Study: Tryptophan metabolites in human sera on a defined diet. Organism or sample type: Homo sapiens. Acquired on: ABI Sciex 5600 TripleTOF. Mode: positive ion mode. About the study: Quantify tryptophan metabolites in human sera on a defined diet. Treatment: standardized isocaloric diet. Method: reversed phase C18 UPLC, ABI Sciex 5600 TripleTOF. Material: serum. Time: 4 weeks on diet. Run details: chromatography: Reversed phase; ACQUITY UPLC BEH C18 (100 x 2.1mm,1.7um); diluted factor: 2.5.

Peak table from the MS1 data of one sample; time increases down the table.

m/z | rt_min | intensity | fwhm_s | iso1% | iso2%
313.182 | 14.34 | 6.0e3 | 9 | - | -
205.109 | 14.34 | 5.0e3 | 9 | - | -
149.038 | 14.34 | 2.7e3 | 9 | - | -
399.301 | 14.34 | 1.9e3 | 12 | - | -
303.269 | 14.34 | 1.9e3 | 7 | - | -
91.062 | 14.34 | 1.5e3 | 7 | - | -
239.098 | 14.34 | 1.2e3 | 7 | - | -
481.375 | 14.38 | 4.1e3 | 16 | 28 | -
497.393 | 14.38 | 3.8e3 | 14 | 42 | -
485.375 | 14.38 | 2.3e3 | 7 | - | -
219.199 | 14.38 | 2.0e3 | 9 | 19 | -
371.289 | 14.38 | 1.6e3 | 9 | - | -
315.254 | 14.38 | 1.5e3 | 11 | - | -
314.212 | 14.38 | 1.2e3 | 7 | - | -
438.355 | 14.41 | 1.1e4 | 7 | 24 | -
486.394 | 14.41 | 1.5e3 | 14 | 48 | -
494.909 | 14.41 | 1.2e3 | 11 | 60 | -
480.407 | 14.45 | 4.5e4 | 14 | 26 | -
320.296 | 14.45 | 1.9e4 | 14 | - | -
298.311 | 14.45 | 1.7e4 | 14 | 24 | -
280.689 | 14.45 | 2.5e3 | 7 | - | -
284.329 | 14.45 | 2.3e3 | 14 | 22 | -
339.342 | 14.45 | 1.7e3 | 18 | - | -
472.892 | 14.45 | 1.3e3 | 14 | 54 | -
482.425 | 14.49 | 2.2e4 | 7 | 31 | -
465.309 | 14.49 | 6.6e3 | 7 | - | -
393.276 | 14.49 | 3.4e3 | 14 | 25 | -
475.370 | 14.49 | 2.6e3 | 16 | 47 | -
473.353 | 14.49 | 1.2e3 | 32 | - | -
499.399 | 14.49 | 1.2e3 | 23 | - | -
463.294 | 14.53 | 1.1e4 | 9 | 32 | -
445.354 | 14.53 | 6.8e3 | 12 | - | -
301.179 | 14.53 | 6.7e3 | 9 | 19 | -
308.333 | 14.53 | 5.9e3 | 14 | 23 | -
348.332 | 14.53 | 4.9e3 | 9 | - | -
425.346 | 14.53 | 3.7e3 | 14 | 24 | -
287.236 | 14.53 | 3.6e3 | 9 | - | -
449.349 | 14.53 | 3.0e3 | 18 | 31 | -
389.320 | 14.53 | 1.4e3 | 25 | 25 | -
279.193 | 14.53 | 1.3e3 | 14 | 20 | -
252.262 | 14.53 | 1.3e3 | 16 | - | -
280.298 | 14.57 | 1.2e4 | 14 | - | -
263.268 | 14.57 | 2.6e3 | 14 | 25 | -
489.347 | 14.61 | 3.1e3 | 18 | 25 | -
357.324 | 14.61 | 1.6e3 | 11 | 24 | -
465.344 | 14.64 | 2.5e3 | 23 | 38 | -
480.329 | 14.68 | 2.6e4 | 9 | - | -
479.325 | 14.68 | 1.8e4 | 11 | - | -
226.207 | 14.68 | 5.2e3 | 11 | - | -
228.222 | 14.68 | 5.2e3 | 9 | 17 | -
254.242 | 14.68 | 3.4e3 | 14 | - | -
250.208 | 14.68 | 2.4e3 | 9 | - | -
431.336 | 14.68 | 2.2e3 | 16 | 36 | -
240.224 | 14.68 | 2.2e3 | 9 | - | -
122.108 | 14.68 | 2.0e3 | 57 | 9 | -
474.368 | 14.68 | 1.9e3 | 11 | - | -
407.332 | 14.68 | 1.3e3 | 21 | - | -
468.368 | 14.68 | 1.3e3 | 16 | - | -
352.290 | 14.72 | 4.2e4 | 9 | 28 | -
214.204 | 14.72 | 2.2e4 | 9 | - | -
212.189 | 14.72 | 1.4e4 | 9 | - | -
252.187 | 14.72 | 8.4e3 | 9 | - | -
350.275 | 14.72 | 6.7e3 | 9 | - | -
197.176 | 14.72 | 6.2e3 | 9 | - | -
195.160 | 14.72 | 5.3e3 | 16 | - | -
177.146 | 14.72 | 4.1e3 | 9 | - | -
194.175 | 14.72 | 3.4e3 | 25 | - | -
464.374 | 14.72 | 3.3e3 | 9 | - | -
161.149 | 14.72 | 1.4e3 | 9 | - | -
467.361 | 14.72 | 1.2e3 | 21 | - | -
256.257 | 14.76 | 3.4e3 | 11 | - | -
447.369 | 14.76 | 1.8e3 | 7 | - | -
200.187 | 14.80 | 5.6e3 | 7 | - | -
222.172 | 14.80 | 3.6e3 | 7 | - | -
183.158 | 14.80 | 2.6e3 | 7 | - | -
238.169 | 14.80 | 2.3e3 | 5 | - | -
163.129 | 14.80 | 2.0e3 | 16 | - | -
181.142 | 14.80 | 1.8e3 | 16 | - | -
294.240 | 14.80 | 1.5e3 | 11 | - | -
272.254 | 14.80 | 1.4e3 | 7 | - | -
135.130 | 14.80 | 1.3e3 | 23 | - | -
479.325 | 14.84 | 5.2e4 | 14 | 27 | 6
457.340 | 14.84 | 2.7e4 | 9 | - | -
258.237 | 14.84 | 1.8e3 | 11 | - | -
385.355 | 14.84 | 1.2e3 | 9 | - | -
228.258 | 14.87 | 3.7e4 | 9 | 20 | -
346.316 | 14.87 | 3.4e3 | 11 | - | -
221.200 | 14.87 | 3.2e3 | 11 | - | -
324.330 | 14.87 | 3.0e3 | 7 | 26 | -
208.154 | 14.87 | 2.6e3 | 11 | - | -
186.170 | 14.87 | 2.5e3 | 11 | - | -
250.208 | 14.87 | 2.1e3 | 9 | - | -
266.204 | 14.87 | 1.7e3 | 23 | - | -
214.204 | 14.91 | 4.0e4 | 7 | 17 | -
230.202 | 14.91 | 2.2e4 | 7 | - | -
207.183 | 14.91 | 1.9e4 | 14 | - | -
236.190 | 14.91 | 1.6e4 | 9 | 19 | -
212.189 | 14.91 | 1.4e4 | 7 | - | -
197.176 | 14.91 | 1.2e4 | 7 | - | -
252.187 | 14.91 | 1.1e4 | 7 | 16 | -
213.174 | 14.91 | 8.5e3 | 7 | - | -
179.162 | 14.91 | 5.5e3 | 14 | - | -
208.189 | 14.91 | 5.4e3 | 14 | - | -
184.190 | 14.91 | 4.7e3 | 5 | - | -
206.175 | 14.91 | 4.0e3 | 12 | - | -
235.182 | 14.91 | 3.9e3 | 12 | - | -
149.148 | 14.91 | 3.3e3 | 12 | - | -
407.293 | 14.91 | 2.3e3 | 14 | - | -
281.194 | 14.91 | 2.1e3 | 7 | - | -
159.133 | 14.91 | 1.8e3 | 12 | - | -
451.224 | 14.95 | 2.8e3 | 14 | 26 | -
352.290 | 14.99 | 1.1e5 | 9 | 25 | 4
194.137 | 14.99 | 2.1e4 | 7 | 14 | -
306.278 | 14.99 | 1.7e4 | 12 | 22 | -
172.152 | 14.99 | 1.5e4 | 7 | - | -
165.130 | 14.99 | 1.5e4 | 7 | - | -
170.136 | 14.99 | 1.4e4 | 7 | - | -
155.123 | 14.99 | 9.9e3 | 7 | - | -
153.107 | 14.99 | 8.7e3 | 7 | - | -
200.187 | 14.99 | 8.1e3 | 7 | - | -
375.369 | 14.99 | 7.6e3 | 9 | 24 | 4
135.094 | 14.99 | 5.8e3 | 7 | - | -
109.111 | 14.99 | 5.2e3 | 7 | - | -
216.184 | 14.99 | 3.9e3 | 7 | - | -
222.172 | 14.99 | 3.4e3 | 9 | - | -
193.164 | 14.99 | 3.1e3 | 7 | - | -
183.158 | 14.99 | 2.8e3 | 7 | - | -
368.267 | 14.99 | 2.5e3 | 11 | 27 | 12
125.108 | 14.99 | 2.4e3 | 7 | - | -
107.095 | 14.99 | 1.8e3 | 7 | - | -
350.274 | 15.03 | 1.2e4 | 7 | - | -
312.292 | 15.03 | 9.2e3 | 7 | 23 | -
210.134 | 15.03 | 8.1e3 | 7 | - | -
193.130 | 15.03 | 6.1e3 | 7 | - | -
166.137 | 15.03 | 4.0e3 | 7 | - | -
164.122 | 15.03 | 2.2e3 | 7 | - | -
294.279 | 15.03 | 1.9e3 | 7 | - | -
208.154 | 15.10 | 5.9e3 | 7 | - | -
482.386 | 15.10 | 5.4e3 | 7 | 24 | -
493.342 | 15.18 | 3.6e4 | 9 | 32 | -
471.357 | 15.18 | 1.6e4 | 9 | 30 | -
488.387 | 15.18 | 4.5e3 | 11 | - | -
323.259 | 15.18 | 1.8e3 | 16 | - | -
278.281 | 15.22 | 8.6e3 | 14 | 21 | -
401.342 | 15.22 | 3.4e3 | 23 | 24 | -
441.342 | 15.22 | 3.2e3 | 23 | 29 | -
283.298 | 15.22 | 1.7e3 | 9 | - | -
324.331 | 15.22 | 1.6e3 | 9 | - | -
352.290 | 15.26 | 4.1e4 | 9 | 31 | 5
172.151 | 15.26 | 2.0e4 | 9 | - | -
194.137 | 15.26 | 1.9e4 | 9 | 19 | -
306.278 | 15.26 | 1.5e4 | 9 | 28 | 5
155.122 | 15.26 | 1.5e4 | 9 | - | -
165.130 | 15.26 | 1.4e4 | 9 | - | -
188.149 | 15.26 | 1.4e4 | 9 | - | -
193.129 | 15.26 | 8.0e3 | 9 | - | -
210.134 | 15.26 | 7.6e3 | 9 | - | -
109.111 | 15.26 | 6.7e3 | 9 | - | -
171.120 | 15.26 | 6.3e3 | 9 | - | -
170.136 | 15.26 | 5.9e3 | 9 | - | -
312.292 | 15.26 | 4.4e3 | 9 | - | -
166.136 | 15.26 | 4.3e3 | 9 | - | -
125.108 | 15.26 | 3.6e3 | 9 | - | -
164.122 | 15.26 | 3.2e3 | 7 | - | -
284.294 | 15.26 | 2.6e3 | 16 | 19 | -
294.279 | 15.26 | 1.6e3 | 14 | - | -
107.095 | 15.26 | 1.2e3 | 9 | - | -
150.104 | 15.26 | 1.2e3 | 14 | - | -
254.278 | 15.30 | 4.8e4 | 7 | 19 | 2
237.249 | 15.30 | 1.5e3 | 7 | - | -
409.309 | 15.33 | 3.8e3 | 14 | 25 | -
321.280 | 15.33 | 1.2e3 | 9 | 31 | -
416.370 | 15.37 | 9.3e3 | 9 | 30 | 5
315.214 | 15.37 | 4.9e3 | 7 | 24 | -
419.369 | 15.37 | 1.4e3 | 9 | 28 | -
387.302 | 15.37 | 1.3e3 | 14 | - | -
482.387 | 15.41 | 4.5e4 | 9 | 28 | -
331.305 | 15.41 | 1.8e3 | 7 | - | -
180.119 | 15.41 | 1.2e3 | 9 | - | -
281.698 | 15.45 | 2.8e3 | 9 | 35 | -
290.686 | 15.45 | 1.4e3 | 9 | 36 | -
309.242 | 15.49 | 2.4e3 | 11 | 16 | -
427.361 | 15.49 | 1.5e3 | 18 | 28 | -
254.278 | 15.53 | 1.4e4 | 9 | 21 | -
277.251 | 15.53 | 1.4e3 | 7 | - | -
421.311 | 15.60 | 7.2e3 | 9 | 34 | -
399.325 | 15.60 | 4.1e3 | 7 | - | -
429.374 | 15.60 | 2.1e3 | 11 | 30 | -
473.407 | 15.60 | 1.6e3 | 14 | 30 | -
385.344 | 15.60 | 1.4e3 | 11 | 26 | -
451.223 | 15.72 | 3.0e3 | 14 | 22 | 5
473.208 | 15.72 | 1.2e3 | 11 | 17 | -
242.277 | 15.76 | 6.5e3 | 7 | - | -
449.208 | 15.79 | 1.1e4 | 11 | 23 | -
336.368 | 15.79 | 7.4e3 | 9 | 25 | -
376.367 | 15.79 | 5.1e3 | 9 | 22 | -
471.193 | 15.79 | 2.9e3 | 11 | 20 | -
485.375 | 15.83 | 1.9e4 | 9 | 31 | -
329.310 | 15.83 | 1.4e3 | 7 | - | -
348.332 | 15.87 | 3.8e3 | 14 | 28 | -
326.347 | 15.87 | 1.9e3 | 16 | - | -
308.333 | 15.87 | 1.7e3 | 14 | - | -
427.361 | 15.87 | 1.3e3 | 9 | - | -
341.310 | 15.87 | 1.3e3 | 16 | - | -
466.390 | 15.91 | 5.7e3 | 9 | 31 | -
245.255 | 16.02 | 6.3e3 | 18 | 22 | -
280.297 | 16.06 | 1.6e5 | 14 | 31 | 3
263.268 | 16.06 | 2.3e4 | 18 | 21 | 3
302.283 | 16.06 | 1.1e4 | 14 | 21 | 2
341.348 | 16.06 | 2.4e3 | 16 | 22 | -
359.360 | 16.06 | 1.8e3 | 11 | 20 | -
279.415 | 16.06 | 1.6e3 | 14 | - | -
435.328 | 16.06 | 1.4e3 | 7 | - | -
54.012 | 16.14 | 1.9e4 | 14 | - | -
122.108 | 16.18 | 2.2e3 | 14 | 11 | -
268.295 | 16.22 | 6.6e3 | 9 | - | -
255.227 | 16.22 | 3.0e3 | 11 | - | -
255.729 | 16.22 | 1.6e3 | 9 | - | -
380.326 | 16.25 | 8.1e3 | 9 | 24 | -
228.222 | 16.25 | 2.4e3 | 9 | 16 | -
374.351 | 16.25 | 2.1e3 | 12 | - | -
226.206 | 16.29 | 1.8e3 | 11 | - | -
352.365 | 16.29 | 1.7e3 | 12 | 25 | -
250.207 | 16.29 | 1.7e3 | 14 | 19 | -
283.297 | 16.37 | 1.6e3 | 7 | - | -
304.273 | 16.37 | 1.6e3 | 7 | - | -
355.329 | 16.45 | 3.9e3 | 9 | 25 | 12
377.314 | 16.45 | 2.2e3 | 9 | - | -
337.315 | 16.45 | 1.9e3 | 9 | - | -
222.171 | 16.48 | 3.1e3 | 9 | - | -
198.170 | 16.48 | 3.1e3 | 9 | 19 | -
183.157 | 16.48 | 2.2e3 | 9 | 16 | -
499.391 | 16.48 | 2.0e3 | 9 | - | -
181.141 | 16.48 | 1.6e3 | 9 | - | -
163.128 | 16.48 | 1.5e3 | 9 | - | -
380.325 | 16.52 | 1.4e4 | 12 | 31 | 6
200.186 | 16.52 | 5.0e3 | 9 | 15 | -
435.328 | 16.52 | 2.9e3 | 14 | 24 | -
334.313 | 16.52 | 2.6e3 | 9 | 19 | -
193.164 | 16.52 | 2.6e3 | 7 | - | -
378.310 | 16.52 | 1.7e3 | 11 | - | -
403.403 | 16.52 | 1.6e3 | 12 | 29 | -
268.295 | 16.52 | 1.4e3 | 9 | 26 | -
228.222 | 16.64 | 3.4e3 | 9 | 19 | -
261.252 | 16.64 | 2.2e3 | 9 | 19 | -
244.220 | 16.64 | 1.9e3 | 11 | - | -
250.207 | 16.64 | 1.7e3 | 14 | - | -
226.206 | 16.64 | 1.2e3 | 9 | - | -
279.265 | 16.68 | 3.9e4 | 9 | - | -
56.053 | 16.68 | 2.6e3 | 9 | - | -
60.048 | 16.68 | 2.6e3 | 48 | - | -
67.033 | 16.68 | 1.3e3 | 9 | - | -
437.344 | 16.71 | 6.4e3 | 9 | 27 | -
397.346 | 16.71 | 2.1e3 | 9 | - | -
257.205 | 16.71 | 1.4e3 | 9 | - | -
487.424 | 16.75 | 2.3e3 | 16 | 35 | -
443.392 | 16.75 | 2.3e3 | 21 | 33 | 12
338.384 | 16.79 | 2.6e3 | 21 | 28 | -
399.359 | 16.79 | 1.5e3 | 25 | 28 | -
425.417 | 16.83 | 1.5e3 | 7 | - | -
435.327 | 16.83 | 1.3e3 | 11 | - | -
465.417 | 16.83 | 1.3e3 | 14 | - | -
335.168 | 16.83 | 1.2e3 | 18 | - | -
256.293 | 16.87 | 3.4e5 | 9 | - | -
257.298 | 16.87 | 1.2e5 | 9 | 12 | 1
255.488 | 16.87 | 5.1e3 | 9 | - | -
278.279 | 16.87 | 3.5e3 | 9 | - | -
380.325 | 16.91 | 8.6e3 | 9 | 22 | -
200.187 | 16.91 | 8.0e3 | 9 | - | -
216.184 | 16.91 | 5.1e3 | 9 | 11 | -
183.157 | 16.91 | 4.4e3 | 9 | - | -
222.172 | 16.91 | 3.2e3 | 9 | - | -
193.164 | 16.91 | 3.1e3 | 9 | 20 | -
198.171 | 16.91 | 2.3e3 | 9 | - | -
334.314 | 16.91 | 2.1e3 | 9 | - | -
238.170 | 16.91 | 1.6e3 | 9 | - | -
135.129 | 16.91 | 1.3e3 | 9 | - | -
153.145 | 16.91 | 1.2e3 | 9 | - | -
393.346 | 16.98 | 2.9e3 | 41 | - | -
60.048 | 16.98 | 2.6e3 | 30 | - | -
229.242 | 16.98 | 1.7e3 | 9 | - | -
399.376 | 17.06 | 3.6e3 | 11 | 35 | -
413.318 | 17.14 | 7.6e4 | 25 | 35 | 5
391.333 | 17.14 | 4.4e4 | 21 | 28 | -
279.192 | 17.14 | 5.5e3 | 23 | 18 | 3
261.179 | 17.14 | 4.2e3 | 23 | 17 | -
436.398 | 17.14 | 3.0e3 | 23 | 28 | -
113.142 | 17.14 | 2.0e3 | 23 | 9 | -
429.295 | 17.14 | 1.8e3 | 21 | 26 | -
352.260 | 17.14 | 1.6e3 | 9 | - | -
149.038 | 17.17 | 5.9e3 | 23 | 9 | -
167.051 | 17.17 | 1.2e3 | 23 | - | -
54.012 | 17.21 | 2.3e4 | 12 | - | -
56.053 | 17.21 | 1.6e3 | 30 | - | -
283.174 | 17.48 | 8.5e3 | 14 | - | -
283.018 | 17.48 | 7.3e3 | 14 | - | -
283.797 | 17.48 | 2.7e3 | 14 | - | -
226.242 | 17.48 | 1.3e3 | 16 | - | -
282.312 | 17.52 | 8.2e5 | 12 | 32 | 4
265.284 | 17.52 | 3.2e4 | 14 | 22 | 2
329.288 | 17.52 | 1.5e4 | 9 | 26 | -
247.270 | 17.52 | 1.3e4 | 14 | 16 | -
304.298 | 17.52 | 1.2e4 | 16 | 26 | -
281.423 | 17.52 | 1.1e4 | 14 | - | -
373.257 | 17.52 | 1.6e3 | 9 | - | -
311.275 | 17.52 | 1.6e3 | 7 | - | -
270.310 | 17.52 | 1.2e3 | 16 | - | -
269.258 | 17.56 | 2.1e4 | 9 | 25 | -
495.394 | 17.56 | 3.1e3 | 11 | 32 | -
237.249 | 17.60 | 4.6e3 | 9 | - | -
255.262 | 17.60 | 4.2e3 | 11 | 22 | -
219.235 | 17.60 | 1.9e3 | 9 | - | -
489.420 | 17.60 | 1.2e3 | 9 | 46 | -
122.107 | 17.63 | 2.3e3 | 16 | - | -
282.312 | 17.83 | 2.3e5 | 16 | - | -
283.315 | 17.83 | 1.0e5 | 16 | 11 | -
265.284 | 17.83 | 9.0e3 | 16 | 24 | -
304.298 | 17.83 | 6.2e3 | 16 | - | -
281.424 | 17.83 | 3.4e3 | 16 | - | -
247.271 | 17.86 | 3.9e3 | 18 | 23 | -
283.018 | 17.86 | 3.7e3 | 14 | - | -
283.174 | 17.90 | 2.1e3 | 14 | - | -
160.633 | 17.90 | 1.3e3 | 16 | 35 | -
305.285 | 18.02 | 2.8e4 | 9 | 28 | 4
287.271 | 18.02 | 4.8e3 | 11 | 30 | -
349.254 | 18.02 | 2.0e3 | 11 | - | -
221.178 | 18.02 | 1.3e3 | 9 | - | -
269.259 | 18.02 | 1.3e3 | 11 | - | -
235.196 | 18.02 | 1.2e3 | 9 | - | -
358.688 | 18.06 | 5.3e3 | 9 | 40 | -
367.676 | 18.06 | 3.0e3 | 9 | 47 | -
379.204 | 18.06 | 2.3e3 | 9 | 41 | -
56.053 | 18.06 | 2.1e3 | 37 | - | -
371.214 | 18.06 | 1.3e3 | 9 | 56 | -
177.146 | 18.17 | 2.4e3 | 9 | - | -
308.332 | 18.25 | 1.5e3 | 9 | 24 | -
413.319 | 18.44 | 1.6e4 | 16 | - | -
357.345 | 18.44 | 8.2e3 | 9 | 23 | -
270.311 | 18.44 | 6.2e3 | 9 | - | -
339.332 | 18.44 | 4.3e3 | 9 | 24 | -
337.209 | 18.44 | 3.9e3 | 18 | 21 | 42
379.329 | 18.44 | 2.6e3 | 9 | 26 | -
303.265 | 18.44 | 2.4e3 | 14 | 26 | -
265.280 | 18.44 | 2.2e3 | 12 | 18 | -
385.395 | 18.44 | 1.9e3 | 9 | 28 | -
393.249 | 18.44 | 1.2e3 | 14 | 24 | 9
281.281 | 18.48 | 4.9e4 | 14 | - | -
245.255 | 18.48 | 1.0e4 | 14 | 20 | -
60.048 | 18.48 | 2.5e3 | 90 | - | -
211.193 | 18.48 | 2.1e3 | 14 | 18 | -
225.211 | 18.48 | 1.9e3 | 12 | - | -
197.176 | 18.48 | 1.7e3 | 14 | - | -
193.180 | 18.48 | 1.7e3 | 9 | 13 | -
185.174 | 18.48 | 1.5e3 | 12 | - | -
207.198 | 18.48 | 1.5e3 | 11 | 19 | -
179.163 | 18.48 | 1.5e3 | 14 | 15 | -
183.158 | 18.48 | 1.3e3 | 9 | 15 | -
199.192 | 18.48 | 1.3e3 | 14 | 14 | -
125.144 | 18.48 | 1.2e3 | 14 | - | -
171.156 | 18.48 | 1.2e3 | 12 | - | -
263.268 | 18.52 | 5.2e4 | 11 | 19 | -
325.251 | 18.52 | 2.7e3 | 14 | 20 | -
319.234 | 18.52 | 1.4e3 | 14 | - | -
331.304 | 18.59 | 7.1e3 | 11 | 28 | -
308.332 | 18.75 | 1.9e3 | 11 | 23 | -
54.012 | 19.05 | 2.2e4 | 9 | - | -
221.201 | 19.09 | 1.6e3 | 14 | - | -
424.337 | 19.09 | 1.5e3 | 14 | 29 | -
266.204 | 19.09 | 1.4e3 | 16 | 18 | -
211.193 | 19.09 | 1.4e3 | 11 | 18 | -
408.361 | 19.13 | 1.8e4 | 11 | 25 | -
228.222 | 19.13 | 8.0e3 | 11 | 17 | 2
226.206 | 19.13 | 7.1e3 | 11 | 20 | -
250.208 | 19.13 | 3.0e3 | 11 | 19 | -
209.177 | 19.13 | 2.3e3 | 11 | 16 | -
244.219 | 19.13 | 1.6e3 | 11 | - | -
362.348 | 19.13 | 1.5e3 | 11 | 24 | -
208.193 | 19.13 | 1.4e3 | 11 | - | -
431.440 | 19.13 | 1.2e3 | 14 | 26 | -
406.346 | 19.13 | 1.2e3 | 11 | 26 | -
